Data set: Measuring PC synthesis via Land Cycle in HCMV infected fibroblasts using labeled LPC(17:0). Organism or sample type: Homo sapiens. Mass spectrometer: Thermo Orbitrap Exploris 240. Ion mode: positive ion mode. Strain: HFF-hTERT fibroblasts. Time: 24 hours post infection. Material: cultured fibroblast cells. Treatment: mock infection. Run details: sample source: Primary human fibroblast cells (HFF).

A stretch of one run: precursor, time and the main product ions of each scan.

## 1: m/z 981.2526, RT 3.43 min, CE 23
193.0496: 11
194.0526: 6
385.0930: 7
386.0959: 12
387.0973: 7
599.1154: 8
698.2697: 4
702.2769: 4
791.1606: 13
792.1607: 6
793.1638: 4
963.2252: 11
964.2265: 100

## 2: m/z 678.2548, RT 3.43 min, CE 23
80.0393: 78
340.1669: 85
389.3845: 85
628.3322: 100
633.3017: 87

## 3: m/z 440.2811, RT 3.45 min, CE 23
140.8297: 8
311.1294: 100
370.2530: 8
440.2833: 14

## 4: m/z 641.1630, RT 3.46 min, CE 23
74.9390: 1
75.9175: 1
165.9853: 1
186.8835: 1
259.9109: 1
265.7316: 1
301.7517: 1
336.7463: 1
365.7380: 1
417.3550: 1
446.4143: 1
456.1171: 1
543.6616: 1
630.6389: 1
641.1623: 100

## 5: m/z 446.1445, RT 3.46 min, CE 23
53.0439: 82
116.9519: 83
137.1494: 89
141.1774: 90
158.1072: 84
237.0533: 100
287.9187: 82
328.3166: 79
330.4107: 84
358.4144: 78

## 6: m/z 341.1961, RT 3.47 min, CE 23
119.9875: 55
173.0957: 100
175.8687: 65

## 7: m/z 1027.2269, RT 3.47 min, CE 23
202.0656: 1
599.1152: 1
791.1582: 1
1010.2538: 1
1027.2267: 100

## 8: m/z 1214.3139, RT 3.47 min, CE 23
193.0498: 10
385.0918: 8
429.1191: 6
577.1335: 8
621.1585: 9
791.1566: 7
1197.2856: 100
1198.2881: 10

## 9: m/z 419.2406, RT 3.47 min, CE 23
66.1807: 2
70.3416: 2
76.4613: 2
91.3893: 2
111.5157: 2
137.0984: 3
213.8978: 2
419.2402: 100

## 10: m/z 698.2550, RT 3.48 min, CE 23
102.9372: 56
143.1336: 52
151.9293: 42
239.0948: 94
295.1039: 95
307.3352: 50
369.1224: 100
403.2021: 49

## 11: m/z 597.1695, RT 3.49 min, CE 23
98.9868: 65
271.0287: 59
358.2758: 66
580.1409: 100

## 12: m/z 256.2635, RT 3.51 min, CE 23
256.2633: 100

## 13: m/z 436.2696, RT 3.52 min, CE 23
64.0736: 86
69.9287: 78
86.9540: 80
158.1023: 91
205.8568: 100

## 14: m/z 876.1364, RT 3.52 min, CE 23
202.0658: 5
791.1581: 100
792.1571: 6

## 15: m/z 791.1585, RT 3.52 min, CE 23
791.1573: 100

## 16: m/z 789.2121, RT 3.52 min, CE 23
193.0495: 17
194.0533: 11
195.0553: 7
771.1832: 15
772.1849: 100

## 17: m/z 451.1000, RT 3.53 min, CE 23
51.9914: 4
61.0367: 6
109.1085: 5
153.8633: 5
179.8733: 5
199.0751: 12
305.0605: 5
360.1010: 5
451.0994: 100

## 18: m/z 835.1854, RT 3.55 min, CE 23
125.9905: 3
169.0484: 3
293.1957: 2
355.0689: 4
357.0690: 3
358.0692: 3
412.8766: 3
478.9225: 3
645.3350: 3
737.7427: 3
793.9114: 3
835.1843: 100

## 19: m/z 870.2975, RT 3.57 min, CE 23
90.9921: 5
102.1277: 100
229.8064: 4
260.9084: 4
284.2643: 5
506.1277: 5
600.1164: 5
793.2429: 5

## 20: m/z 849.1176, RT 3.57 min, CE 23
117.0910: 5
791.1576: 100
792.1656: 7

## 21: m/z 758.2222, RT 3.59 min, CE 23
133.8917: 6
149.0451: 18
167.0559: 11
221.0848: 21
225.0427: 7
239.0953: 19
281.0508: 30
295.1039: 9
299.0616: 100
341.0191: 8
355.0702: 53
359.0293: 35
369.1226: 6
415.0369: 41
429.0885: 64
503.1068: 63
624.7866: 5
758.2216: 11

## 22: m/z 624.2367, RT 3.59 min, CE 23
161.9537: 84
211.1604: 71
239.0953: 92
249.2770: 79
252.7850: 80
258.8455: 86
270.9963: 71
295.1038: 100

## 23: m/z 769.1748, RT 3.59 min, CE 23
193.0494: 92
385.0917: 7
769.1757: 100

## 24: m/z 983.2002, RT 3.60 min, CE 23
791.1600: 1
983.2007: 100

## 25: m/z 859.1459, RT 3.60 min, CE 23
105.1402: 6
137.8411: 6
301.2622: 7
315.8839: 6
337.0876: 6
383.9311: 7
471.3055: 6
514.1099: 7
527.6039: 6
599.1161: 7
791.1578: 100
792.1637: 11
812.3939: 7

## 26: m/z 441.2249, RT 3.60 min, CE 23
150.9670: 4
151.1293: 5
188.1601: 4
216.8805: 4
264.8215: 4
312.1330: 8
367.0988: 4
441.2249: 100

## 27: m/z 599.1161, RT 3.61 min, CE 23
599.1156: 100

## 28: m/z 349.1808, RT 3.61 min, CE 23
52.9600: 100
57.0139: 100
71.0646: 92
83.8872: 87
198.1382: 90

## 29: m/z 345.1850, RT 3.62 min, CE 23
65.0733: 76
93.0809: 84
131.0858: 100
196.0207: 88
205.1059: 88
205.7766: 82

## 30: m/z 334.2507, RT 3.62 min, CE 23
73.9594: 86
79.9587: 100
87.8710: 90
297.9607: 92

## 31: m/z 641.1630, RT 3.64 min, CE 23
76.9716: 2
155.2000: 1
215.0356: 1
223.2401: 2
225.8526: 1
536.3229: 1
641.1625: 100

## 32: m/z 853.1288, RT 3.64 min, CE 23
174.0894: 2
265.9184: 2
306.6677: 2
577.3832: 2
730.3300: 2
781.1107: 7
793.1661: 4
821.7842: 2
825.1309: 12
828.6261: 2
833.6703: 2
853.1283: 100

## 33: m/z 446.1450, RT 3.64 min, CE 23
52.9232: 62
68.0986: 65
73.9278: 57
79.8840: 63
139.0894: 70
360.0286: 100

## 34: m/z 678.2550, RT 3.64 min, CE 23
107.8948: 73
202.0656: 100
489.0467: 73
610.2324: 69

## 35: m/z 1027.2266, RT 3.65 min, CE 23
111.0918: 1
118.9970: 1
121.1518: 1
127.0578: 1
393.9449: 1
409.1360: 1
428.6651: 1
671.0879: 1
683.4873: 1
707.6913: 1
791.1580: 2
792.1624: 2
881.7142: 1
961.6111: 1
1005.6524: 1
1027.2263: 100

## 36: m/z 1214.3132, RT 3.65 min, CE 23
193.0493: 12
385.0922: 11
429.1172: 7
577.1321: 10
621.1598: 8
791.1567: 12
792.1593: 7
1197.2858: 100
1198.2865: 11

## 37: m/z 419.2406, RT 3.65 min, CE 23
155.1947: 3
222.0583: 3
300.1874: 3
363.9197: 3
419.2403: 100

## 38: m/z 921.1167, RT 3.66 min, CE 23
791.1580: 100
792.1600: 8

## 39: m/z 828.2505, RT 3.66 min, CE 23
240.9748: 35
248.7624: 36
494.4348: 37
811.2271: 100

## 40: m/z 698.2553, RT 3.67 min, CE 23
124.0733: 59
164.0109: 49
169.1140: 53
221.0843: 67
239.0954: 100
295.1031: 87
340.1287: 49
410.1989: 58
444.9399: 53

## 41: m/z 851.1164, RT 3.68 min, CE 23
152.9120: 4
219.0666: 5
292.9549: 6
295.1707: 5
552.5305: 5
699.3932: 5
791.1584: 100
792.1640: 10
793.1644: 47

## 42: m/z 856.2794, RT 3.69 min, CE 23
237.3597: 100

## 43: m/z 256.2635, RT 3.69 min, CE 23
256.2634: 100

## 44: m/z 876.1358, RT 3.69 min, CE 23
791.1575: 100
792.1638: 8

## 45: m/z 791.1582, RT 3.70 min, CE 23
791.1577: 100

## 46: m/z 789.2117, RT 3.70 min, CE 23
193.0495: 17
194.0529: 8
195.0546: 5
771.1839: 12
772.1847: 100

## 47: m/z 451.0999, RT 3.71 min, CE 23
269.1026: 11
270.8412: 8
320.6903: 10
330.1917: 9
344.4097: 9
451.0994: 100

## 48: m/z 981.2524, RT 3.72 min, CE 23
107.0864: 5
133.0865: 6
149.1694: 5
193.0499: 11
194.0532: 5
385.0928: 7
386.0960: 10
387.0972: 9
388.1016: 6
447.8672: 5
791.1608: 33
792.1594: 11
793.1645: 10
856.9415: 5
964.2273: 100

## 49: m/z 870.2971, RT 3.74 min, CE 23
102.1276: 100

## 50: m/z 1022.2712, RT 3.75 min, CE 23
193.0497: 9
385.0916: 9
429.1178: 10
1005.2449: 100
1006.2444: 5

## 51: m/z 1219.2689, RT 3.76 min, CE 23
127.9016: 1
129.9833: 1
161.7953: 1
170.0541: 1
599.1217: 2
791.1565: 17
792.1588: 5
793.1717: 3
984.2105: 2
1219.2686: 100

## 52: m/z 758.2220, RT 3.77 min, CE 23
92.1212: 7
149.0450: 8
167.0559: 8
178.0725: 7
192.1915: 7
221.0847: 17
225.0431: 16
239.0952: 21
281.0509: 48
295.1037: 14
299.0618: 100
315.3207: 7
341.0171: 12
353.0343: 6
355.0701: 50
359.0295: 44
388.9124: 7
415.0365: 41
429.0887: 72
503.1076: 61
692.7324: 7
758.2286: 7

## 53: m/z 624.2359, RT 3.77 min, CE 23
79.9758: 49
122.9272: 44
184.0739: 49
239.0957: 57
289.8929: 48
295.1042: 100
416.0055: 39
449.2031: 42

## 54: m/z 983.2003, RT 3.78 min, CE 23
983.2000: 100

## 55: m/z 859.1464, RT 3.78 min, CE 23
791.1577: 100

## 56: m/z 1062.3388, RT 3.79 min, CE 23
183.8940: 18
490.9493: 17
554.6947: 18
599.1127: 25
624.6377: 17
791.1560: 100
792.1624: 45
793.1640: 19
838.8526: 22
983.1960: 24
984.2065: 26

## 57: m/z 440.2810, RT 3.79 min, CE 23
249.2629: 85
312.1331: 100
329.8937: 91
345.1431: 83
403.8499: 91

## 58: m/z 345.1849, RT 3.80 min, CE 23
80.9353: 100
115.1095: 89
251.1418: 92

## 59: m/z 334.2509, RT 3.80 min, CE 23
61.9073: 79
93.0306: 80
100.0352: 100
127.0092: 71
194.8932: 68
202.2083: 79
232.8779: 68
237.1894: 78

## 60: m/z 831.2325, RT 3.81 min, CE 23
103.9165: 29
185.9222: 33
195.0683: 30
221.0856: 47
272.1470: 38
296.1128: 41
355.0706: 100
356.0718: 95
357.0682: 52
372.1538: 35
446.7859: 37
566.0926: 36

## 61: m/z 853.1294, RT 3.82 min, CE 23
149.9872: 2
307.9380: 2
759.3739: 2
781.1091: 6
793.1641: 4
825.1349: 17
853.1283: 100

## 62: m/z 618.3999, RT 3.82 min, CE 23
149.0235: 94
155.9532: 37
178.8523: 37
187.0494: 28
193.0498: 100
201.1608: 30
533.1026: 37
570.6710: 29

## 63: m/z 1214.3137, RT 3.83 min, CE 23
193.0494: 10
385.0919: 8
429.1178: 6
577.1328: 8
621.1600: 11
791.1561: 6
1197.2861: 100
1198.2869: 8
